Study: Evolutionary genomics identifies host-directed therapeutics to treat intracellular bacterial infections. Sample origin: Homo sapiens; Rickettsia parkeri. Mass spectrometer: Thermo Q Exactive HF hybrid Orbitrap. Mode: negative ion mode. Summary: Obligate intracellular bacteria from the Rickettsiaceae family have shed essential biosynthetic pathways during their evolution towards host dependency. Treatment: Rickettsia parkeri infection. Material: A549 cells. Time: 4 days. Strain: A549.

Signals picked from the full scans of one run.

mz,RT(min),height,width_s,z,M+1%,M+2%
901.6984,7.96,1.9e5,4,-,-,-
708.6158,7.97,9.7e5,6,-,-,-
678.6052,7.97,2.6e5,6,-,-,-
899.6910,7.98,1.2e6,6,-,-,-
638.6104,7.98,5.2e5,5,-,-,-
888.6702,7.98,4.6e5,5,-,-,-
978.7228,7.98,4.5e5,6,-,-,-
901.7430,7.98,3.3e5,5,-,-,-
641.5850,7.98,2.2e5,5,-,-,-
895.6254,7.98,1.8e5,5,-,-,-
1085.7805,7.99,5.6e5,7,1,91,-
776.6042,7.99,3.9e5,5,-,-,-
770.6076,7.99,3.8e5,8,1,54,-
1062.7838,7.99,2.1e5,11,-,-,-
771.3688,7.99,2.1e5,6,-,-,-
882.7051,7.99,1.5e6,5,1,62,20
806.5982,7.99,1.5e6,6,1,60,-
802.6257,7.99,9.8e5,7,1,29,13
786.6304,7.99,9.5e5,4,1,42,-
908.6380,7.99,9.0e5,8,1,43,16
879.7044,7.99,5.0e5,4,1,38,-
788.6392,7.99,4.6e5,7,-,-,-
943.7163,7.99,3.7e5,14,-,-,-
732.6308,7.99,2.9e5,3,-,-,-
720.6163,7.99,2.4e5,7,-,-,-
878.6986,7.99,2.4e5,6,-,-,-
1331.2172,7.99,2.3e5,4,-,-,-
662.6101,8.00,1.6e6,6,-,-,-
760.6087,8.00,1.4e6,7,1,47,-
900.6976,8.00,6.4e5,5,-,-,-
836.6974,8.00,3.6e5,5,1,70,-
747.6272,8.00,3.3e5,7,-,-,-
894.6217,8.00,2.9e5,4,-,-,-
639.6138,8.00,2.8e5,5,-,-,-
958.7912,8.00,2.5e5,4,-,-,-
764.6418,8.00,2.5e5,6,-,-,-
726.5444,8.00,2.5e5,7,-,-,-
1341.8874,8.00,2.4e5,8,-,-,-
728.5403,8.00,2.3e5,6,-,-,-
690.5719,8.01,7.3e5,8,1,52,-
777.3947,8.01,5.7e5,5,1,51,-
736.6463,8.01,4.8e5,4,1,58,-
957.7277,8.01,3.6e5,7,-,-,-
980.7327,8.01,2.4e5,4,-,-,-
770.3647,8.02,6.3e5,5,-,-,-
1474.2555,8.02,4.2e5,4,1,86,-
774.6253,8.02,2.4e5,5,-,-,-
965.7084,8.02,2.1e5,14,-,-,-
255.2252,8.02,1.9e5,3,-,-,-
693.5716,8.02,1.5e6,8,1,49,-
780.3936,8.02,1.4e6,5,1,45,-
664.6084,8.02,8.2e5,4,-,-,-
853.6516,8.02,5.9e5,13,-,-,-
894.3718,8.02,4.5e5,7,1,63,-
624.5954,8.02,4.4e5,5,-,-,-
1448.2397,8.02,3.2e5,5,1,112,44
940.7988,8.02,3.0e5,5,1,57,-
731.6285,8.02,2.8e5,3,-,-,-
796.6246,8.02,2.5e5,6,-,-,-
1332.2131,8.02,1.7e5,4,-,-,-
301.7885,8.03,8.2e5,5,-,-,-
789.6423,8.03,2.4e5,7,-,-,-
365.3424,8.03,2.3e5,4,-,-,-
1330.2152,8.03,2.3e5,4,-,-,-
326.1876,8.03,2.0e5,9,-,-,-
689.6564,8.03,1.9e5,3,-,-,-
862.7117,8.04,1.5e6,5,1,38,-
620.5993,8.04,1.4e6,5,-,-,-
738.6269,8.04,3.1e5,6,-,-,-
885.4368,8.04,3.1e5,5,-,-,-
772.3633,8.04,2.9e5,5,-,-,-
958.7325,8.04,2.7e5,5,-,-,-
391.2738,8.04,2.2e5,5,-,-,-
1087.7900,8.04,2.0e5,8,-,-,-
944.7165,8.04,2.0e5,7,-,-,-
968.6830,8.04,1.9e5,4,-,-,-
775.6295,8.04,1.8e5,5,-,-,-
301.7964,8.05,4.2e5,7,-,-,-
834.6402,8.05,3.8e5,4,1,36,-
895.7181,8.05,2.9e5,6,-,-,-
882.4628,8.05,2.4e5,5,-,-,-
1111.7955,8.05,2.2e5,10,1,81,-
1499.2571,8.05,1.9e5,4,-,-,-
696.6154,8.05,1.6e6,5,1,71,22
985.7492,8.05,3.4e5,8,1,79,-
970.6685,8.05,3.0e5,6,1,96,-
1020.6960,8.05,2.8e5,5,1,67,-
895.7070,8.05,2.6e5,4,-,-,-
854.6560,8.05,1.8e5,16,-,-,-
938.6922,8.06,1.6e6,6,1,64,-
848.6611,8.06,1.6e6,6,1,52,-
673.6266,8.06,1.5e6,5,1,44,14
621.6021,8.06,6.1e5,6,1,34,-
734.5954,8.06,5.0e5,7,-,-,-
924.6747,8.06,4.3e5,6,1,80,31
955.6752,8.06,2.5e5,5,-,-,-
762.6183,8.06,2.2e5,8,-,-,-
894.7172,8.07,5.5e5,6,-,-,-
1034.7114,8.07,2.9e5,6,-,-,-
544.4413,8.07,2.4e5,5,-,-,-
950.6982,8.07,1.8e5,7,-,-,-
664.6288,8.07,1.4e6,5,1,50,-
932.6375,8.07,4.2e5,6,1,60,-
712.6441,8.07,2.0e5,4,-,-,-
918.6230,8.07,2.0e5,4,-,-,-
704.6323,8.08,8.0e5,5,1,38,-
734.6424,8.08,3.3e5,5,-,-,-
745.6330,8.08,2.6e5,7,-,-,-
722.4276,8.08,2.4e5,3,-,-,-
714.6512,8.08,2.1e5,3,-,-,-
810.5947,8.09,1.8e5,5,-,-,-
718.6371,8.10,1.2e6,6,1,57,-
913.7118,8.10,5.7e5,7,-,-,-
669.6094,8.10,2.0e5,6,-,-,-
1037.7164,8.10,2.0e5,6,-,-,-
708.6083,8.11,9.8e5,4,-,-,-
898.6926,8.11,6.1e5,6,-,-,-
715.6374,8.11,4.8e5,3,1,43,-
756.6636,8.11,4.7e5,4,1,44,-
1013.7725,8.11,3.7e5,7,-,-,-
672.6302,8.11,2.5e5,6,-,-,-
969.7294,8.12,5.2e5,5,1,62,-
890.6957,8.12,3.7e5,5,1,86,-
938.7256,8.12,2.4e5,4,1,67,-
813.6841,8.12,2.2e5,10,-,-,-
872.6767,8.13,5.2e5,5,-,-,-
956.7169,8.13,3.8e5,5,-,-,-
863.6806,8.13,2.5e5,2,-,-,-
885.5961,8.13,2.1e5,5,-,-,-
882.6230,8.13,6.8e5,5,1,49,-
1011.7650,8.14,1.3e6,7,1,67,-
731.6547,8.14,8.7e5,5,-,-,-
942.7188,8.14,4.5e5,7,-,-,-
806.5983,8.15,1.2e6,6,-,-,-
739.6222,8.15,8.2e5,7,-,-,-
683.5409,8.15,1.9e5,7,-,-,-
690.6249,8.16,5.1e5,4,-,-,-
710.5579,8.16,3.7e5,10,-,-,-
868.6066,8.16,2.8e5,6,1,50,-
708.5853,8.16,2.8e5,3,-,-,-
740.6254,8.17,4.0e5,6,1,40,-
840.6936,8.19,8.7e5,5,1,55,22
301.7956,8.19,2.1e5,10,-,-,-
886.6974,8.19,1.5e6,11,-,-,-
903.6875,8.19,1.2e6,5,1,59,22
982.7168,8.19,4.8e5,6,1,64,20
808.6234,8.19,4.5e5,6,-,-,-
968.6993,8.19,3.0e5,6,-,-,-
838.6352,8.19,2.1e5,5,-,-,-
1037.7808,8.20,1.0e6,10,1,67,27
862.6927,8.20,8.4e5,5,1,46,12
876.6685,8.20,8.3e5,5,1,64,61
970.7116,8.20,2.7e5,7,-,-,-
508.3499,8.21,6.2e5,35,-,-,-
848.6768,8.21,6.0e5,7,1,60,24
1222.8414,8.21,2.7e5,6,1,78,44
879.6715,8.21,2.4e5,7,1,38,-
914.7251,8.21,9.0e5,7,1,58,-
960.7444,8.21,5.4e5,5,1,58,-
917.7384,8.21,3.1e5,5,1,67,-
809.6265,8.21,2.6e5,6,-,-,-
892.6846,8.21,2.1e5,8,-,-,-
926.7258,8.21,1.9e5,6,1,65,-
956.6927,8.22,2.7e5,6,1,64,-
890.7161,8.23,3.8e5,7,-,-,-
509.3522,8.24,2.5e5,22,-,-,-
559.3478,8.24,2.2e5,18,1,41,-
874.6915,8.24,1.4e6,7,1,82,29
832.6143,8.24,2.9e5,7,1,63,-
1317.8870,8.25,1.5e6,6,1,82,-
889.7113,8.25,1.2e6,8,-,-,-
708.6084,8.25,6.6e5,6,-,-,-
716.5855,8.25,5.0e5,4,1,49,-
737.6330,8.25,4.7e5,6,-,-,-
715.6376,8.25,2.7e5,5,1,51,-
1064.7998,8.25,2.5e5,10,-,-,-
709.5552,8.25,2.3e5,5,-,-,-
971.7156,8.25,2.2e5,8,-,-,-
1320.8962,8.25,1.9e5,5,-,-,-
685.6134,8.26,1.4e6,6,1,45,15
733.6005,8.26,9.8e5,5,1,51,-
872.7233,8.26,6.4e5,5,-,-,-
682.6365,8.26,5.5e5,5,1,44,-
736.5763,8.26,5.5e5,5,1,48,-
709.6495,8.26,4.0e5,8,-,-,-
858.7044,8.26,3.8e5,6,-,-,-
756.6619,8.26,3.1e5,7,-,-,-
1339.8686,8.26,2.7e5,6,1,98,49
759.6148,8.26,2.3e5,9,-,-,-
719.5851,8.27,7.4e5,5,1,45,19
658.5926,8.27,4.0e5,5,1,40,35
675.5578,8.27,1.8e5,5,1,41,-
689.5737,8.27,2.2e5,5,-,-,-
1319.8934,8.28,5.6e5,6,-,-,-
668.6214,8.28,3.9e5,5,1,47,-
806.5981,8.29,7.9e5,5,1,62,-
840.6501,8.29,5.5e5,6,1,43,13
646.6144,8.29,5.2e5,5,1,46,-
1063.7967,8.29,3.5e5,12,-,-,-
1368.9024,8.29,1.9e5,16,-,-,-
810.6401,8.30,1.6e6,7,1,55,18
689.6214,8.30,9.8e5,5,1,48,-
760.6100,8.30,5.2e5,6,-,-,-
671.4470,8.30,3.6e5,7,-,-,-
981.7376,8.30,2.4e5,6,-,-,-
1447.8852,8.30,1.9e5,5,1,99,-
730.6456,8.30,1.1e6,5,1,41,-
739.6221,8.30,6.8e5,5,1,48,-
726.6187,8.30,4.3e5,5,-,-,-
696.6080,8.31,8.3e5,5,-,-,-
755.6520,8.31,4.5e5,8,-,-,-
1393.9138,8.32,5.1e5,10,1,84,-
301.7910,8.32,5.0e5,3,-,-,-
866.6270,8.32,3.9e5,6,1,55,23
671.9508,8.32,3.6e5,7,2,70,-
967.7237,8.32,2.9e5,6,-,-,-
861.6800,8.32,1.9e5,6,1,86,-
1365.8836,8.33,1.1e6,6,1,83,43
887.6936,8.33,6.2e5,4,-,-,-
980.7339,8.33,4.3e5,5,-,-,-
736.6483,8.33,5.1e5,4,-,-,-
744.6634,8.33,3.1e5,5,-,-,-
836.6557,8.33,3.0e5,9,-,-,-
660.6307,8.33,2.3e5,5,-,-,-
750.6673,8.34,8.2e5,6,1,45,-
966.7195,8.34,3.4e5,7,-,-,-
703.6376,8.34,3.1e5,6,-,-,-
860.6752,8.34,2.8e5,6,-,-,-
720.6528,8.35,1.6e6,6,1,55,13
814.6345,8.35,9.4e5,12,1,55,17
870.7054,8.35,8.6e5,6,1,52,-
793.6375,8.35,3.1e5,6,-,-,-
774.6268,8.35,2.8e5,6,1,60,-
998.7034,8.36,3.5e5,13,-,-,-
667.6366,8.36,2.4e5,5,-,-,-
746.5508,8.36,1.9e5,6,1,45,-
677.6212,8.36,1.3e6,5,1,34,-
806.6516,8.36,9.2e5,5,1,53,-
804.6411,8.36,6.8e5,5,1,44,-
634.6148,8.36,6.5e5,5,1,60,-
794.5987,8.36,5.9e5,6,-,-,-
864.6494,8.36,4.9e5,5,1,52,-
765.6370,8.36,3.6e5,6,-,-,-
704.6575,8.36,2.7e5,4,-,-,-
913.7042,8.36,2.7e5,12,-,-,-
907.6771,8.36,1.9e5,7,-,-,-
718.6481,8.37,8.8e5,5,1,54,-
792.6350,8.37,6.0e5,5,-,-,-
795.6004,8.37,5.1e5,7,1,34,-
690.6424,8.37,4.6e5,6,1,71,-
738.6245,8.37,3.4e5,4,-,-,-
934.6938,8.37,2.2e5,11,-,-,-
1420.9367,8.38,3.6e5,10,-,-,-
958.8085,8.38,3.0e5,5,1,58,-
1392.9024,8.39,6.4e5,8,-,-,-
796.6681,8.39,2.5e5,4,1,50,-
933.7341,8.39,2.0e5,10,-,-,-
756.6356,8.39,1.7e5,4,-,-,-
782.6523,8.39,3.0e5,6,1,62,-
766.6414,8.39,2.5e5,4,-,-,-
1060.7887,8.39,2.0e5,5,1,50,-
752.6423,8.39,2.0e5,6,-,-,-
750.6388,8.39,2.0e5,3,-,-,-
329.2487,8.39,1.9e5,43,-,-,-
678.6431,8.40,8.6e5,5,1,49,13
684.4572,8.40,3.4e5,6,2,98,-
740.6425,8.40,3.1e5,5,1,52,-
661.6281,8.40,2.4e5,7,-,-,-
906.7138,8.40,2.0e5,6,-,-,-
849.6338,8.40,1.8e5,12,-,-,-
776.6410,8.40,1.8e5,6,-,-,-
904.7057,8.41,1.2e6,6,-,-,-
1391.8991,8.41,7.9e5,8,-,-,-
1419.9303,8.41,4.3e5,13,-,-,-
787.6424,8.41,4.2e5,7,1,54,27
301.7871,8.41,3.6e5,4,-,-,-
676.6259,8.41,3.1e5,6,-,-,-
940.7219,8.41,2.3e5,6,-,-,-
827.6990,8.41,1.9e5,7,1,53,-
1051.7322,8.41,1.8e5,4,-,-,-
1024.7218,8.42,4.9e5,7,1,67,30
905.7094,8.43,7.4e5,5,-,-,-
1038.7368,8.43,5.7e5,6,1,59,20
959.7019,8.43,4.4e5,6,1,59,26
679.6007,8.43,2.1e5,4,-,-,-
986.7097,8.43,1.9e5,7,1,76,-
662.6081,8.43,1.8e5,4,1,56,-
969.7292,8.44,6.0e5,7,1,56,18
877.6982,8.44,1.9e5,5,-,-,-
983.7462,8.45,6.5e5,6,1,46,-
1004.7708,8.45,5.3e5,6,1,69,29
939.7187,8.45,3.9e5,8,-,-,-
878.6649,8.46,5.1e5,6,1,51,-
758.4438,8.46,2.5e5,4,1,48,-
835.4563,8.47,2.9e5,5,1,48,-
726.6181,8.48,4.6e5,5,-,-,-
696.6089,8.48,4.1e5,5,-,-,-
818.4665,8.48,2.8e5,5,-,-,-
1332.9056,8.48,2.1e5,7,1,52,-
1417.9156,8.48,5.7e5,8,1,85,-
832.4822,8.48,2.5e5,3,1,44,-
954.7573,8.48,2.2e5,5,-,-,-
902.6665,8.48,1.9e5,5,1,54,-
697.4647,8.48,1.9e5,8,1,46,-
675.3908,8.49,3.7e5,16,1,61,-
933.6882,8.49,3.2e5,12,-,-,-
1015.6936,8.49,2.1e5,6,-,-,-
900.7166,8.50,1.3e6,5,-,-,-
852.6507,8.50,1.1e6,5,1,57,-
854.7097,8.50,1.0e6,5,1,61,18
1012.7215,8.50,4.0e5,13,1,66,-
982.7529,8.50,3.5e5,13,-,-,-
980.7747,8.50,2.9e5,8,1,54,-
999.7079,8.50,2.7e5,7,1,43,-
598.5173,8.50,2.7e5,14,-,-,-
1030.7864,8.50,2.2e5,5,1,55,-
897.7169,8.50,1.9e5,4,-,-,-
890.6877,8.50,1.4e6,9,1,67,57
996.7352,8.50,4.8e5,5,1,72,-
561.3040,8.50,2.4e5,10,1,43,-
697.9659,8.50,2.0e5,8,2,43,-
822.6151,8.51,9.5e5,13,1,59,-
780.5679,8.51,8.3e5,13,1,56,-
1331.9028,8.51,2.6e5,6,-,-,-
626.5485,8.52,2.8e5,16,1,46,-
586.3279,8.52,2.7e5,12,1,41,-
968.7355,8.52,2.6e5,14,-,-,-
708.5284,8.52,2.2e5,8,1,54,-
695.5848,8.52,2.0e5,6,-,-,-
1357.9183,8.53,1.1e6,7,1,87,41
709.6027,8.54,3.2e5,8,1,40,-
472.2403,8.54,2.9e5,9,1,30,-
1379.8996,8.54,2.2e5,7,1,101,-
394.2630,8.55,9.1e5,13,1,20,-
367.2441,8.55,5.4e5,15,-,-,-
712.5756,8.55,2.6e5,5,-,-,-
1445.9472,8.56,4.1e5,8,1,70,-
802.6351,8.56,2.2e5,5,1,59,-
1013.7802,8.56,3.9e5,6,1,54,19
369.2408,8.56,2.1e5,10,-,-,-
713.5759,8.56,2.1e5,5,-,-,-
721.6012,8.57,5.6e5,7,1,49,-
738.5917,8.57,4.6e5,5,1,56,18
711.5732,8.57,2.3e5,5,-,-,-
672.6081,8.57,2.0e5,4,1,46,40
922.6538,8.57,1.9e5,5,-,-,-
699.6273,8.58,7.8e5,5,1,46,13
894.6547,8.58,1.8e5,12,-,-,-
936.6669,8.59,4.1e5,5,1,66,-
718.6014,8.59,3.1e5,6,1,48,-
1041.8025,8.59,2.0e5,8,-,-,-
1039.7960,8.59,9.0e5,6,-,-,-
735.6167,8.59,8.0e5,7,1,44,-
792.6195,8.59,3.1e5,4,1,55,-
682.6367,8.59,2.6e5,5,1,40,-
716.6688,8.59,2.6e5,3,-,-,-
750.6628,8.59,2.3e5,6,-,-,-
834.6300,8.60,7.3e5,4,1,59,22
718.6542,8.60,6.3e5,3,1,20,-
758.6791,8.60,6.2e5,4,1,46,-
694.6648,8.60,5.4e5,3,-,-,-
896.6381,8.60,3.5e5,6,1,60,-
706.6364,8.60,3.4e5,6,-,-,-
814.6622,8.60,2.1e5,5,-,-,-
763.6607,8.60,1.9e5,4,-,-,-
669.6167,8.61,1.6e6,4,1,40,14
668.6135,8.61,8.8e5,5,-,-,-
747.6146,8.61,3.4e5,8,1,44,-
913.6272,8.61,2.8e5,5,1,69,-
744.6172,8.61,2.2e5,10,-,-,-
910.6537,8.62,1.1e6,5,1,54,17
1383.9343,8.62,9.8e5,7,1,78,36
1040.8001,8.62,5.0e5,6,-,-,-
642.5972,8.62,2.4e5,4,1,65,-
1405.9156,8.62,2.3e5,4,1,64,-
891.6427,8.62,2.2e5,5,-,-,-
992.6566,8.62,2.2e5,5,1,57,-
978.6413,8.62,1.7e5,4,-,-,-
717.6521,8.62,1.5e6,6,-,-,-
674.6455,8.62,6.7e5,5,-,-,-
874.6930,8.62,5.6e5,5,1,68,45
761.6309,8.62,3.4e5,7,-,-,-
980.7385,8.62,3.1e5,5,1,70,-
966.7243,8.62,2.0e5,4,-,-,-
962.7601,8.63,2.4e5,5,1,52,-
652.6260,8.64,1.4e6,5,1,46,13
901.7103,8.64,1.1e6,5,1,55,15
726.6580,8.64,2.4e5,5,-,-,-
822.4414,8.65,1.7e6,4,1,48,-
732.6638,8.65,1.6e6,6,1,44,-
762.6253,8.65,8.4e5,6,1,55,-
1368.9029,8.65,8.3e5,8,-,-,-
885.7247,8.65,7.8e5,4,1,38,-
922.4036,8.65,5.0e5,4,1,47,-
798.3961,8.65,4.1e5,5,1,45,55
805.4265,8.65,2.9e5,5,1,43,-
838.7134,8.65,2.7e5,4,-,-,-
967.7267,8.65,1.9e5,3,-,-,-
1065.8116,8.65,4.2e5,8,1,67,-
776.6396,8.65,4.2e5,5,1,59,-
